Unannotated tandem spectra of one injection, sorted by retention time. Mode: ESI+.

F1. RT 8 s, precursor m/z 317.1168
[59.0633(28); 98.9758(85); 128.9501(46); 154.9291(38); 256.9643(790); 257.9696(97); 282.2518(73); 300.1479(38); 300.2678(45); 317.1158(1000)]

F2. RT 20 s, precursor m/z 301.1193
[199.1189(75); 210.0869(56); 211.0847(57); 212.0938(99); 227.0780(64); 227.1137(259); 240.0862(129); 241.0923(80); 255.1085(1000); 283.1022(136)]

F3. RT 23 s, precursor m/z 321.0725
[112.8946(139); 121.0273(105); 138.9383(204); 140.9355(103); 140.9901(312); 220.9413(119); 235.0321(1000); 238.8837(98); 238.9134(95); 321.0695(529)]

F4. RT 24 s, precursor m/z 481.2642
[136.9393(1000); 202.9689(78); 218.9424(741); 234.9166(216); 284.9725(82); 300.9466(748); 316.9204(833); 382.9514(170); 398.9231(140)]

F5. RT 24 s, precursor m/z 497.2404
[136.9394(988); 218.9427(724); 234.9167(508); 300.9465(339); 316.9205(1000); 332.8950(234); 398.9244(371); 414.8972(84); 497.2391(684)]

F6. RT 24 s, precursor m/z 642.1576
[136.9397(181); 234.9161(192); 292.8749(211); 294.8717(150); 316.9221(198); 332.8933(152); 394.9931(102); 414.9085(88); 606.2351(149); 642.1621(1000)]

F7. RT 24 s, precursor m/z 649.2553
[136.9401(185); 234.9162(153); 292.8794(196); 294.8724(134); 299.1342(109); 316.9198(197); 468.9353(117); 550.9272(168); 567.3160(146); 649.2588(1000)]

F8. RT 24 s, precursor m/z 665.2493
[136.9392(439); 218.9412(315); 292.8757(414); 316.9186(490); 332.8957(334); 566.9225(648); 567.3085(1000); 605.2369(594); 616.3558(654); 647.2498(309)]

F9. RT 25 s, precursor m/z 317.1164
[136.9397(1000); 218.9433(439); 234.9180(239); 299.1401(40); 317.1166(101)]

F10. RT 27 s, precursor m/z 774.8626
[234.9174(111); 316.9221(418); 332.8960(111); 398.9260(140); 480.9288(179); 496.9052(314); 578.9063(336); 594.8815(420); 676.8885(272); 774.8624(1000)]

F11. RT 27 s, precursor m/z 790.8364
[234.9171(130); 316.9230(351); 332.8967(210); 414.8987(252); 496.9050(279); 512.8772(355); 594.8828(444); 610.8569(361); 692.8702(177); 790.8390(1000)]

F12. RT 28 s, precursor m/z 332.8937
[136.9398(1000); 234.9177(824); 332.8958(305)]

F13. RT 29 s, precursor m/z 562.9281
[136.9390(250); 202.9715(176); 218.9441(516); 283.0492(342); 300.9440(591); 316.9207(220); 464.9590(437); 465.2472(213); 503.1911(177); 562.9361(1000)]

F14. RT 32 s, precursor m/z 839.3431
[425.1370(476); 453.1682(1000); 839.3426(137)]

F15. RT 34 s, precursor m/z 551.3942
[453.1683(1000); 551.3939(146)]

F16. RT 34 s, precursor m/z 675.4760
[425.1304(34); 437.1931(939); 453.1731(42); 666.9675(40); 675.4706(1000)]

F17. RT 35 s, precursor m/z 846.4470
[119.0853(133); 135.0802(44); 281.1386(109); 295.1173(34); 397.2005(35); 415.2108(1000); 432.2375(580); 846.4430(237)]

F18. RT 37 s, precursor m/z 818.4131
[119.0846(93); 281.1371(51); 387.1798(280); 404.2061(191); 415.2119(1000); 432.2388(572); 818.4147(294)]

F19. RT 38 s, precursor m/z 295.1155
[105.0686(151); 109.1065(77); 133.0645(1000); 151.0729(100); 162.0984(82); 249.2207(102); 277.1088(148); 277.2162(596); 278.1775(174); 295.1197(859)]

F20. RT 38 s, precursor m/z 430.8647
[119.0872(76); 133.0638(742); 279.1230(251); 297.1320(1000); 367.2988(64); 395.2935(162); 413.2033(72); 413.3141(85); 414.2034(74); 415.2147(174)]

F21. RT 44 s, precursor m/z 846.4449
[119.0853(102); 135.0799(35); 281.1388(89); 415.2116(1000); 432.2386(427); 846.4451(170)]

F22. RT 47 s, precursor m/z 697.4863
[89.0590(10); 101.0952(10); 133.0833(19); 145.1196(13); 159.1391(10); 177.1116(13); 203.1620(13); 437.1891(21); 688.9777(36); 697.4900(1000)]

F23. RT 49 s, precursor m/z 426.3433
[59.0508(51); 115.1126(47); 159.1367(99); 173.1529(73); 217.1758(52); 223.1706(43); 283.1725(53); 390.3479(45); 409.3174(649); 426.3402(1000)]

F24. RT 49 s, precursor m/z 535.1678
[437.1951(102); 453.1690(1000); 475.1533(161); 535.1691(404)]

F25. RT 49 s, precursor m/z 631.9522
[89.0601(19); 101.0959(15); 133.0850(23); 145.1212(23); 147.1011(20); 159.1397(20); 177.1102(18); 203.1653(21); 623.4408(81); 631.9520(1000)]

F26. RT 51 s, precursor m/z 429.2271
[119.0867(321); 133.1006(291); 147.0802(27); 149.0943(46); 227.0465(37); 257.0598(35); 313.1211(301); 369.1854(438); 411.3177(44); 429.2332(1000)]

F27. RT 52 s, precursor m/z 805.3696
[391.1761(105); 437.1945(1000); 805.3726(406)]

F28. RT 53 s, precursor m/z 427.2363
[59.0626(211); 119.0865(32); 160.1343(14); 363.3275(23); 373.2931(29); 374.2891(18); 391.3248(32); 409.3370(43); 410.3156(182); 427.2352(1000)]

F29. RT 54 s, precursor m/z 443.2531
[59.0624(169); 119.0857(78); 147.1178(39); 389.3423(131); 390.3302(20); 398.2016(54); 407.3486(55); 425.3562(21); 425.3719(26); 443.2509(1000)]

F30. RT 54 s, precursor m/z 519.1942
[119.0847(45); 184.0720(50); 416.2139(140); 437.1936(1000); 459.1757(242); 502.2849(84)]

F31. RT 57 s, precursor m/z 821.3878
[159.1367(40); 217.1823(31); 407.1835(960); 423.1581(42); 437.1938(1000); 453.1741(92); 479.2415(74); 804.5700(87); 821.3897(674)]

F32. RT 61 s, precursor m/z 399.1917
[119.0850(395); 199.0715(55); 227.0433(136); 235.1490(122); 256.9621(69); 283.1055(103); 287.0669(199); 317.1155(162); 338.9650(172); 343.1311(1000)]

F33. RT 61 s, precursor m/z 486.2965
[88.1123(259); 415.3582(391); 433.3678(451); 451.3561(61); 451.3737(127); 468.3816(56); 469.2412(156); 469.3778(215); 469.4045(100); 486.2990(1000)]

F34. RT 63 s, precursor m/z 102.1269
[60.0466(1000); 60.0836(63); 102.1273(312)]

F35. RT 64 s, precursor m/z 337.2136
[59.0626(577); 119.0888(22); 133.0643(99); 159.1173(37); 187.1089(42); 216.9501(26); 279.0917(49); 337.2138(1000)]

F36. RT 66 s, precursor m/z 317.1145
[236.2422(21); 246.2282(45); 254.2565(20); 256.9665(77); 264.2416(94); 281.2460(96); 282.2499(625); 300.2619(355); 317.1159(1000)]

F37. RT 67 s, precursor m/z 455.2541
[59.0621(379); 337.2066(16); 401.3335(20); 419.3537(53); 437.3515(26); 437.3763(22); 446.8323(50); 455.2550(1000)]

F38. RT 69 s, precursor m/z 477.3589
[59.0509(28); 147.0990(23); 159.1372(28); 173.1527(20); 219.1763(22); 336.2664(24); 441.3641(37); 459.2592(22); 468.8449(169); 477.3553(1000)]

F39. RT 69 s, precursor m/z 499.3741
[59.0511(24); 59.0615(70); 89.0620(28); 103.0803(39); 115.1116(24); 159.1381(33); 463.3591(25); 482.3781(67); 490.8579(170); 499.3765(1000)]

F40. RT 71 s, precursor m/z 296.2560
[149.0229(1000); 205.0856(157); 279.1588(244); 296.2571(149)]

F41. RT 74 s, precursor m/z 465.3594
[133.0643(43); 233.1136(45); 301.1363(38); 405.1657(1000); 429.3348(128); 447.3421(88); 447.3632(37); 448.1628(46); 463.7528(36); 465.3595(383)]

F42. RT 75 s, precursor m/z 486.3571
[88.1133(269); 391.3572(84); 405.3676(364); 415.3575(556); 433.3688(733); 451.3725(488); 469.2555(64); 469.3616(102); 469.3893(373); 486.3572(1000)]

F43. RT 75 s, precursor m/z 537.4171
[389.3444(73); 405.3782(67); 406.3029(61); 501.3882(134); 502.3961(235); 519.3965(291); 519.4221(79); 520.2375(195); 520.4049(178); 537.4117(1000)]

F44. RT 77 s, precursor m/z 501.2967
[59.0622(206); 249.1058(9); 416.2040(6); 465.3716(10); 483.3604(10); 501.2971(1000)]

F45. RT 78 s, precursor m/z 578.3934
[184.0722(131); 502.3326(59); 520.3408(1000); 578.3945(167)]

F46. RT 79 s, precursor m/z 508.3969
[184.0744(335); 223.1716(96); 341.2488(126); 343.2595(130); 419.3273(89); 437.3353(169); 455.3530(344); 473.3609(1000); 491.3708(844); 508.4018(425)]

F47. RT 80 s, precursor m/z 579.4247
[184.0715(117); 301.1405(124); 503.3333(66); 520.3378(136); 521.3447(1000)]

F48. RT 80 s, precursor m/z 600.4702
[173.1519(76); 231.1952(53); 479.1848(136); 483.2590(128); 538.2250(46); 540.2407(109); 542.3241(334); 570.2892(47); 583.4500(133); 600.4705(1000)]

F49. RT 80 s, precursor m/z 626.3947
[184.0730(80); 461.2052(33); 544.3325(34); 550.3315(58); 566.3138(42); 568.3387(1000); 591.4598(61); 609.4774(38); 626.3915(138)]

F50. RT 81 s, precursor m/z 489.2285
[59.0623(256); 119.0859(46); 135.0839(23); 250.1251(29); 416.2196(67); 418.3696(29); 453.3342(24); 471.3441(40); 472.2816(143); 489.2289(1000)]

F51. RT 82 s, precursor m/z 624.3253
[104.1065(47); 461.2054(277); 483.2504(318); 503.1879(110); 542.3235(967); 564.2444(57); 564.3049(155); 566.3215(35); 589.4404(32); 624.3235(1000)]

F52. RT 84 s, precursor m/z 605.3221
[59.0624(53); 184.0728(29); 461.2046(13); 520.3408(64); 542.3212(17); 545.3097(46); 546.3508(23); 547.3535(130); 587.4349(14); 605.3232(1000)]

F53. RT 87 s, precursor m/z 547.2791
[59.0624(101); 119.0844(56); 184.0725(987); 185.0756(238); 186.0766(50); 292.2341(49); 404.2345(42); 529.3467(145); 530.3772(225); 547.2789(1000)]

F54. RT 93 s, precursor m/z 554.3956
[184.0728(218); 478.3310(62); 496.3407(1000); 554.3948(163)]

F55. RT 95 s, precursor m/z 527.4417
[59.0623(186); 184.0735(29); 467.1704(28); 484.2506(32); 492.3768(31); 497.7685(31); 510.3269(43); 510.3999(32); 518.3109(34); 527.4370(1000)]

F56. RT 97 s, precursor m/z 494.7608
[184.0681(711); 375.1785(484); 435.1666(1000); 440.3627(590); 458.3660(501); 459.3733(535); 476.3204(477); 476.3851(545); 477.2252(682); 477.3613(546)]

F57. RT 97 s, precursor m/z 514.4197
[133.0851(56); 327.2014(25); 328.2056(120); 329.2077(174); 414.7587(28); 443.3875(47); 461.3959(51); 479.4214(28); 497.4016(103); 514.4196(1000)]

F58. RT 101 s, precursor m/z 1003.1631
[184.0716(7); 459.2444(8); 496.3417(65); 497.3476(18); 518.3232(34); 519.3323(13); 991.6761(177); 992.6779(146); 999.9580(8); 1003.1641(1000)]

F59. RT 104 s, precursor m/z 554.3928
[184.0728(113); 478.3303(76); 496.3409(1000); 554.3943(146)]

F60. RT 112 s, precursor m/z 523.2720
[86.0971(38); 104.1075(242); 105.1104(63); 124.9998(51); 184.0731(1000); 185.0764(301); 340.2934(65); 505.3500(629); 521.6983(60)]

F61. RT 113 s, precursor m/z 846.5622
[463.2187(107); 485.2665(73); 532.3396(12); 544.3374(385); 566.3156(55); 788.6188(12); 829.3130(12); 846.5599(1000)]

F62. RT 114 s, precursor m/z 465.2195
[197.0731(104); 213.0506(90); 220.1220(221); 223.1691(102); 235.1484(1000); 237.1614(240); 259.0134(140); 313.1364(118); 331.1444(594); 448.3503(271)]

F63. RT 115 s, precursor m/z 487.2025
[209.0826(12); 219.0550(102); 353.1255(71); 427.2864(14); 434.3831(15); 443.3109(13); 452.3726(17); 469.3961(16); 470.3926(48); 487.1979(1000)]

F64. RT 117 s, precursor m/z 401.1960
[59.0632(9); 240.2344(20); 319.1909(86); 341.0874(50); 341.1013(12); 341.1836(103); 359.2005(16); 383.2204(13); 383.2964(8); 401.1996(1000)]

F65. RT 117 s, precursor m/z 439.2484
[135.0800(39); 263.1292(42); 319.1935(1000); 320.2014(33); 379.2184(215); 439.2477(511)]

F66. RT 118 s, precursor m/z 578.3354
[88.1118(183); 300.2924(28); 393.0877(23); 435.1622(72); 457.2025(48); 518.2668(33); 520.3505(49); 522.2805(32); 543.3292(29); 578.3395(1000)]

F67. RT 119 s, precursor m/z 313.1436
[59.0610(30); 65.0400(39); 91.0552(742); 95.0929(53); 149.0234(1000); 175.1440(32); 181.0791(49); 205.0851(359); 212.1230(80); 239.0692(52)]

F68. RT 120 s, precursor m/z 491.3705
[117.0091(34); 147.0199(33); 165.0299(63); 183.0407(127); 211.1330(36); 229.0022(368); 379.1073(92); 435.1704(1000); 491.3699(312)]

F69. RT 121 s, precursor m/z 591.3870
[59.0622(12); 279.2426(7); 339.2536(8); 533.3364(23); 555.4462(7); 573.3656(7); 573.4407(9); 573.4645(20); 574.4616(10); 591.3875(1000)]

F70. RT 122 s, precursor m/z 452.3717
[85.0285(20); 239.1553(21); 279.2301(28); 389.3420(94); 399.3230(63); 417.3361(174); 435.1536(104); 435.3474(52); 435.3662(47); 452.3750(1000)]

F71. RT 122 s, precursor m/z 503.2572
[283.1083(75); 313.1197(337); 435.1690(116); 444.2482(100); 444.2747(60); 447.1943(656); 460.2562(57); 467.3861(69); 485.4055(129); 503.2574(1000)]

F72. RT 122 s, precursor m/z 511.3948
[86.0970(41); 104.1076(225); 105.1102(66); 125.0000(60); 184.0733(1000); 185.0763(324); 328.2926(88); 455.1370(39); 493.3505(648); 509.7345(55)]

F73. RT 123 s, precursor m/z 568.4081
[184.0732(101); 492.3438(60); 510.3570(1000); 568.4110(164)]

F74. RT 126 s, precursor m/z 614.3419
[415.2532(143); 451.2183(236); 473.2645(376); 532.3375(1000); 554.2677(180); 561.4678(68); 579.4885(145); 597.4604(166); 597.4933(86); 614.3378(948)]

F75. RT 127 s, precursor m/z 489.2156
[147.0205(99); 241.0623(32); 321.0288(421); 377.0922(1000); 433.1555(630); 489.2177(874)]

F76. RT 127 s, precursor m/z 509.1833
[104.1081(46); 223.0515(93); 321.0293(33); 335.1825(28); 379.0977(49); 397.0595(51); 436.1726(38); 453.1266(271); 492.2322(107); 509.1902(1000)]

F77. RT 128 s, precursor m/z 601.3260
[71.0620(133); 219.1712(9); 481.2967(11); 531.2678(22); 533.2851(29); 541.3185(17); 566.4320(9); 583.3441(11); 583.3789(11); 601.3253(1000)]

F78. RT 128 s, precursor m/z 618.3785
[88.1134(340); 531.2742(39); 618.3793(1000)]

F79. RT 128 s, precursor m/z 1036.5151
[119.0849(30); 397.2025(59); 531.2747(1000); 548.3015(596); 1036.5096(680)]

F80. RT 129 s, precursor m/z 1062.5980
[473.2670(53); 532.3369(1000); 554.2593(43); 1062.6100(483)]

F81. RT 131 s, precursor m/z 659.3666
[87.0554(37); 128.1168(35); 129.1018(572); 553.2571(98); 599.2634(55); 599.4163(18); 599.4755(18); 600.3487(31); 618.1819(20); 659.3763(1000)]

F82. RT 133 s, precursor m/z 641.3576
[111.0910(441); 153.1376(32); 581.3619(112); 581.3982(28); 605.2386(34); 605.4301(28); 606.4762(29); 623.4610(64); 624.4557(35); 641.3588(1000)]

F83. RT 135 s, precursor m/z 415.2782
[119.0846(62); 295.1946(1000); 313.2027(44); 355.2178(171); 355.2496(58); 415.2805(315)]

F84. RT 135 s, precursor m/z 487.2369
[149.0367(12); 151.0532(20); 209.0948(11); 217.0997(92); 235.1099(180); 281.0702(183); 431.1825(21); 434.3744(16); 444.2604(14); 487.2397(1000)]

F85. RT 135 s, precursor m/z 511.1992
[104.1068(42); 105.1117(21); 184.0725(187); 185.0756(65); 293.1982(14); 455.1369(194); 476.3664(13); 493.3433(58); 493.3646(23); 511.1963(1000)]

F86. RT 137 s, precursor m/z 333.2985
[89.0582(429); 151.0951(1000); 176.9866(123); 190.0885(254); 213.0412(168); 241.2702(251); 271.0596(114); 315.1349(82); 316.2458(82); 333.2980(63)]

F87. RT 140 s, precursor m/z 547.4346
[104.1081(35); 146.9802(103); 341.3003(45); 342.3064(167); 487.2866(185); 488.2843(1000); 529.4280(47); 547.4277(471)]

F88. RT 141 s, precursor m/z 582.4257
[184.0729(150); 506.3540(37); 524.3705(1000); 547.4420(33); 582.4259(162)]

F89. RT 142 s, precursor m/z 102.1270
[60.0468(1000); 60.0832(108); 102.1272(406)]

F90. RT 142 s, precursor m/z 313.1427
[91.0541(619); 149.0236(1000); 205.0871(282); 239.0743(63); 253.2226(36); 277.2210(68); 281.2391(53); 295.1925(211); 295.2212(107); 296.2672(39)]

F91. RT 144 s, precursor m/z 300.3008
[130.9340(303); 187.0027(216); 188.0099(237); 240.0061(161); 265.2051(263); 265.2448(225); 282.2644(290); 283.1799(1000); 283.2591(906); 283.2802(175)]

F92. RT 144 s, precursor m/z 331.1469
[91.0549(96); 149.0222(97); 150.0295(97); 205.0997(105); 206.0900(97); 220.1247(700); 235.1467(587); 314.1496(100); 314.2723(79); 331.1462(1000)]

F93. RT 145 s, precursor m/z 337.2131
[59.0623(1000); 279.0914(78); 337.2164(701)]

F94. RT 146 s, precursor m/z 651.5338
[59.0624(72); 184.0730(125); 185.0693(10); 185.0790(13); 371.1671(17); 524.3754(21); 546.3716(11); 634.3370(31); 649.3458(14); 651.5289(1000)]

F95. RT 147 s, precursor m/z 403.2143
[59.0639(25); 125.1035(25); 301.1566(39); 321.2114(408); 339.2276(23); 343.2117(125); 362.2292(41); 362.2501(29); 385.3202(15); 403.2144(1000)]

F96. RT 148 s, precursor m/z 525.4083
[86.0975(47); 104.1076(271); 105.1110(86); 124.9994(66); 184.0732(1000); 185.0763(375); 342.3094(93); 448.2913(41); 507.3664(868); 523.7049(93)]

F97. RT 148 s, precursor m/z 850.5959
[465.2359(131); 487.2821(98); 546.3521(549); 568.3388(55); 850.5944(1000)]

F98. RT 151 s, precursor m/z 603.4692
[321.2100(753); 339.2208(26); 603.4649(1000)]

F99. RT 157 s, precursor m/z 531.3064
[119.0860(1000); 133.0650(204); 235.1482(63); 243.1027(43); 263.1293(163); 307.1184(107); 397.2031(243); 411.1792(195)]

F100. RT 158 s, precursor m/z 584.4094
[163.1120(40); 203.1412(35); 219.1734(1000); 220.1775(724); 269.2115(37); 513.4290(39); 549.4471(103); 567.3718(39); 567.4579(202)]

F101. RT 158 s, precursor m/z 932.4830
[581.2430(83); 637.3082(1000); 654.3346(539); 932.4909(141)]

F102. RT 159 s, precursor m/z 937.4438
[301.1415(354); 659.2896(914); 937.4443(1000)]

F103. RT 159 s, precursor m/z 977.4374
[659.2909(735); 660.2944(46); 977.4405(1000)]

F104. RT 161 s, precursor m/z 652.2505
[184.0788(88); 592.3182(68); 592.4209(51); 635.2556(41); 635.2947(1000); 637.3150(53)]

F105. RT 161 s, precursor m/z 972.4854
[581.2436(126); 637.3066(1000); 638.3129(64); 654.3330(379); 972.4845(345)]

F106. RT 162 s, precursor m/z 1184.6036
[397.2021(52); 531.2749(1000); 548.3029(110); 637.3084(110); 654.3299(39); 1184.6056(603)]

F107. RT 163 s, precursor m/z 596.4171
[137.0587(100); 279.2331(33); 403.3575(521); 543.3733(128); 543.4764(137); 560.4777(58); 561.4861(438); 578.4895(157); 579.4949(146); 596.4197(1000)]

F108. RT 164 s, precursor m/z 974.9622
[581.2429(71); 637.3057(924); 638.3067(71); 639.3198(30); 654.3323(222); 659.2889(555); 966.4511(44); 974.9630(1000)]

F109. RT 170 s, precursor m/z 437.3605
[217.0502(28); 261.0398(34); 295.1895(10); 377.1246(129); 395.1359(13); 402.3392(17); 420.2497(18); 420.2697(22); 420.3073(15); 437.3562(1000)]

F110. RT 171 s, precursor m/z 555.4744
[59.0625(141); 133.0838(12); 327.2033(22); 328.2114(32); 372.1147(21); 495.1859(12); 495.2330(12); 520.4536(22); 538.4329(47); 555.4731(1000)]

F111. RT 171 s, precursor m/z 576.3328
[119.0845(221); 133.0642(45); 263.1299(85); 307.1154(41); 397.2027(127); 411.1808(58); 531.2724(1000); 558.4567(93); 576.3300(704)]

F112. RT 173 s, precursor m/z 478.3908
[88.1121(592); 165.0862(40); 167.9953(27); 297.1229(27); 313.2668(74); 418.2210(32); 443.3651(110); 460.2391(34); 460.3859(96); 478.3941(1000)]

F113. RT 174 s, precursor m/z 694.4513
[579.5351(1000); 634.4599(37); 635.4479(71); 658.4489(30); 658.4827(34); 677.5009(54)]

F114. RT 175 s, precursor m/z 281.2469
[122.0322(44); 149.0218(562); 150.0264(805); 151.0278(1000); 205.0835(42); 206.0870(74); 207.0919(151); 263.2324(41); 281.2502(132)]

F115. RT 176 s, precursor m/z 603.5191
[305.2707(7); 323.2763(194); 323.3175(10); 325.2729(52); 543.3678(17); 562.2354(14); 562.2662(12); 568.4286(7); 585.4960(18); 603.5109(1000)]

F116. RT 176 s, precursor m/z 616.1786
[263.2364(24); 281.2401(40); 282.2528(23); 317.2589(23); 318.2647(47); 319.2712(45); 557.1688(80); 581.5244(39); 598.5163(24); 616.1809(1000)]

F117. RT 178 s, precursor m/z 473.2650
[59.0614(177); 88.1126(21); 301.1471(9); 420.3861(51); 456.3867(16); 473.2622(1000)]

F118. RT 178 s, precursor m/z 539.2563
[131.0865(29); 159.0795(177); 175.0148(62); 184.0736(55); 231.0764(43); 483.1976(102); 504.4220(22); 521.3806(44); 522.4242(75); 539.2540(1000)]

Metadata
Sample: method: positive mode QTOF; run type: pooled QC
Study: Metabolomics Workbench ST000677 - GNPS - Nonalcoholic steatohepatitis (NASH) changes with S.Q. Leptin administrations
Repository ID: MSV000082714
